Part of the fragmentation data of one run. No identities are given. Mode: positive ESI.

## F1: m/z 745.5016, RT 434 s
strong (>30%): 194.985
medium (5-30%): 745.502 551.498 552.507 299.051 167.037 301.048
weak (<5%): 281.036 300.052 359.018

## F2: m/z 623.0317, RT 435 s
strong (>30%): 623.031 540.004 477.986 558.016
medium (5-30%): 393.964 475.989 455.983 413.971 415.967 331.945

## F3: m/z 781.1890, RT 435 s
strong (>30%): 781.190
medium (5-30%): 355.061 357.059 356.063 299.051 359.019 300.052 223.048 361.018 301.047

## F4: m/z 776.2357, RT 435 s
strong (>30%): 355.061 299.051 359.021 371.094 356.062
medium (5-30%): 223.047 284.998 357.060 429.085 360.020

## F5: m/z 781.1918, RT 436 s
strong (>30%): 781.190
medium (5-30%): 357.060 355.063 356.062 299.050 223.047 361.016 359.019 301.049
weak (<5%): 431.082

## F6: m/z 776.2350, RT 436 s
strong (>30%): 355.062 299.051 359.019 371.093 356.062
medium (5-30%): 223.048 284.998 429.084 357.061 341.009

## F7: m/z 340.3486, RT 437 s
strong (>30%): 340.349
medium (5-30%): 88.046 102.061 256.251
weak (<5%): 69.037 121.073 111.090 134.073 167.122

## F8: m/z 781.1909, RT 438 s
strong (>30%): 781.191
medium (5-30%): 355.063 357.060 299.051 356.062 301.046 359.018 223.049
weak (<5%): 373.092 284.997

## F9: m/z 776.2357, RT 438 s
strong (>30%): 355.061 299.051 359.019 223.046
medium (5-30%): 356.062 284.998 371.093 357.060 360.018 429.082

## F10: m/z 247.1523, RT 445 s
strong (>30%): 124.061
medium (5-30%): 148.064 165.093 107.033 83.029
weak (<5%): 125.062 189.096

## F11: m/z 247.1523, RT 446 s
strong (>30%): 124.062 148.065
medium (5-30%): 165.092 125.064
weak (<5%): 107.033

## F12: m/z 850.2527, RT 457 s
strong (>30%): 355.061 371.095 359.020 356.063
medium (5-30%): 299.051 429.083 223.047 357.058 284.999 445.113

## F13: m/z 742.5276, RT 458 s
strong (>30%): 283.250 194.985 340.313 742.524 255.218
medium (5-30%): 311.286 551.499 284.257 312.281 198.957

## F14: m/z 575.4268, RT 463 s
strong (>30%): 575.427
medium (5-30%): 437.183 463.309 573.419 269.120
weak (<5%): 573.477 196.974

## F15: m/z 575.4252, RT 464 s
strong (>30%): 575.427
medium (5-30%): 463.297 573.309 573.394 572.500
weak (<5%): 573.481 137.034 293.121 352.167 437.191

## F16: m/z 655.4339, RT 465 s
strong (>30%): 655.435 460.290
medium (5-30%): 445.269 461.294 446.269 462.303
weak (<5%): 653.498 221.062 283.250 444.295

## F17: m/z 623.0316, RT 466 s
strong (>30%): 540.004 623.032 477.986 558.016
medium (5-30%): 475.990 455.983 393.964 415.968 413.971 331.944

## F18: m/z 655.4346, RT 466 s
strong (>30%): 655.432 460.292 461.293
medium (5-30%): 445.267 446.268 462.302
weak (<5%): 283.249 311.285 478.308 228.133

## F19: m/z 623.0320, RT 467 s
strong (>30%): 540.004 623.032 477.986 558.016
medium (5-30%): 393.964 475.989 455.983 415.966 331.944 413.971

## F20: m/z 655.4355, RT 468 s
strong (>30%): 655.438 460.291
medium (5-30%): 445.265 461.297 462.306 283.254 446.269
weak (<5%): 443.288 418.234 311.282

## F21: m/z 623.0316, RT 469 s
strong (>30%): 540.004 623.032 477.985 558.015
medium (5-30%): 475.991 393.963 455.984 331.944 413.970 415.967

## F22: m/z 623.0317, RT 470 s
strong (>30%): 540.004 623.031 477.986
medium (5-30%): 558.014 475.990 393.964 455.983 415.967 413.972 331.946

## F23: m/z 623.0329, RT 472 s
strong (>30%): 540.005 623.032 477.985
medium (5-30%): 558.015 393.964 475.990 455.984 413.971 415.969 331.944

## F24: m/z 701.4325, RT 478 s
strong (>30%): 645.369 646.373
medium (5-30%): 647.379 299.052 355.061 699.527 223.051
weak (<5%): 158.941 701.428 437.187

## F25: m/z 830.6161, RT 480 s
strong (>30%): 830.616
medium (5-30%): 770.559 311.284 283.251
weak (<5%): 299.052 340.306 198.954 774.656

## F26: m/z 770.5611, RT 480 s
strong (>30%): 311.284 770.559 283.251 340.312 368.345
medium (5-30%): 312.288 198.954 284.254 767.479 341.317

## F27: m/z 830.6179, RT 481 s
strong (>30%): 830.616
medium (5-30%): 770.561 771.561 311.285 283.250
weak (<5%): 226.938 355.064 828.134 828.521 408.335

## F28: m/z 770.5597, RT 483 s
strong (>30%): 283.250 311.284 770.558 368.346 340.311
medium (5-30%): 312.287 767.482 646.577 369.350 284.255

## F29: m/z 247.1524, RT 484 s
strong (>30%): 124.061
medium (5-30%): 148.065 165.093 107.032
weak (<5%): 125.063 149.068

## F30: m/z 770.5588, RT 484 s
strong (>30%): 283.251 311.284 770.564 340.311 767.481
medium (5-30%): 312.288 368.347 768.491 284.256 198.955

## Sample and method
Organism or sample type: Micrococcus sp.
Acquired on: impact HD
This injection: setting: human skin isolate; medium: TSB; extract: SPE HLB, 100% MeOH elution; material: culture extract of skin isolate
Project: Human Skin Microbiome Isolates
